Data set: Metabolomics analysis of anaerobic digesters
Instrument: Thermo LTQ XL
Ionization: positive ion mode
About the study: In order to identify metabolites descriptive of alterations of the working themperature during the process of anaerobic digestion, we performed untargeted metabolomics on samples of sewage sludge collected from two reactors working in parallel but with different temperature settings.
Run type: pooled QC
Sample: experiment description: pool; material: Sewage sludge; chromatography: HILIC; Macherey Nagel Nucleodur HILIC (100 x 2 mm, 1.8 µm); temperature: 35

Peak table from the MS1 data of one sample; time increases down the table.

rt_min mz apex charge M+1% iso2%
0.11 64.015 3.9e5 - - -
0.11 104.992 2.3e4 - - -
0.11 152.959 2.2e4 - - -
0.11 182.948 2.1e4 - - -
0.11 206.024 1.1e4 - - -
0.11 96.921 8.4e3 - - -
0.13 59.060 3.8e5 - - -
0.17 60.044 4.0e5 - - -
0.17 164.110 2.2e5 - - -
0.20 64.015 2.8e5 - - -
0.22 60.044 4.1e5 - - -
0.24 59.060 3.7e5 - - -
0.25 326.067 1.3e4 - - -
0.27 88.075 2.6e5 - - -
0.28 59.060 4.2e5 - - -
0.28 326.068 1.0e4 - - -
0.30 60.044 3.8e5 - - -
0.30 88.075 3.1e5 - - -
0.31 59.060 3.3e5 - - -
0.31 171.149 6.8e4 - - -
0.33 114.091 1.3e4 - - -
0.33 286.108 1.2e4 - - -
0.33 133.027 9.5e3 - - -
0.35 350.326 9.2e3 - - -
0.36 60.044 3.9e5 - - -
0.36 64.015 2.7e5 - - -
0.41 358.241 1.1e5 1 16 3
0.41 365.154 1.2e4 - - -
0.42 268.103 2.6e5 - - -
0.42 316.194 8.8e4 1 14 -
0.42 351.139 1.3e4 - - -
0.42 270.099 1.0e4 - - -
0.44 576.465 1.2e4 - - -
0.46 424.362 1.9e4 1 31 -
0.46 590.479 1.4e4 1 40 -
0.46 604.495 8.1e3 - - -
0.47 620.490 1.8e4 1 35 -
0.47 634.506 1.5e4 1 44 -
0.49 60.044 4.0e5 - - -
0.49 468.388 2.2e4 1 22 -
0.50 59.060 2.8e5 - - -
0.50 260.933 8.6e4 - - -
0.50 277.960 2.7e4 - - -
0.50 324.256 1.6e4 - - -
0.50 269.106 1.5e4 - - -
0.50 294.208 1.4e4 - - -
0.52 262.929 1.4e4 - - -
0.55 427.378 3.2e4 1 35 52
0.55 512.415 2.3e4 1 28 -
0.55 536.436 1.9e4 1 43 -
0.55 310.241 1.6e4 - - -
0.55 371.101 1.1e4 - - -
0.56 270.279 1.1e5 1 13 -
0.56 279.159 1.3e4 - - -
0.56 123.092 1.2e4 - - -
0.56 296.225 1.1e4 - - -
0.56 316.212 9.7e3 - - -
0.59 333.300 2.0e5 1 13 -
0.59 391.342 5.7e4 1 25 -
0.59 372.274 5.1e4 - - -
0.59 264.159 3.9e4 - - -
0.59 361.331 3.3e4 - - -
0.59 267.172 2.7e4 - - -
0.59 378.357 2.3e4 - - -
0.59 277.128 2.0e4 - - -
0.59 242.143 1.8e4 - - -
0.59 393.286 1.7e4 - - -
0.59 568.426 1.6e4 1 57 -
0.59 399.250 1.5e4 - - -
0.59 338.342 1.3e4 - - -
0.59 371.255 1.2e4 - - -
0.59 275.258 1.2e4 - - -
0.59 306.300 1.0e4 - - -
0.59 273.184 9.0e3 - - -
0.59 436.400 8.9e3 - - -
0.59 255.195 8.6e3 - - -
0.59 320.316 8.5e3 - - -
0.59 309.279 8.3e3 - - -
0.59 313.248 8.2e3 - - -
0.61 364.342 5.2e4 1 21 -
0.61 408.368 4.9e4 1 25 -
0.61 151.096 3.7e4 - - -
0.61 347.315 2.7e4 - - -
0.61 422.383 2.5e4 1 33 -
0.61 322.186 1.6e4 - - -
0.61 394.207 1.3e4 - - -
0.61 554.549 1.3e4 1 45 -
0.61 568.565 1.2e4 - - -
0.61 227.128 1.2e4 - - -
0.61 295.226 1.2e4 - - -
0.61 377.181 9.8e3 - - -
0.61 305.159 9.7e3 - - -
0.61 275.185 8.7e3 - - -
0.63 350.326 1.3e5 1 19 -
0.63 319.284 7.5e4 1 20 -
0.63 308.170 6.9e4 1 10 -
0.63 291.143 4.5e4 - - -
0.63 286.143 4.0e4 - - -
0.63 480.425 2.5e4 - - -
0.63 540.533 2.1e4 - - -
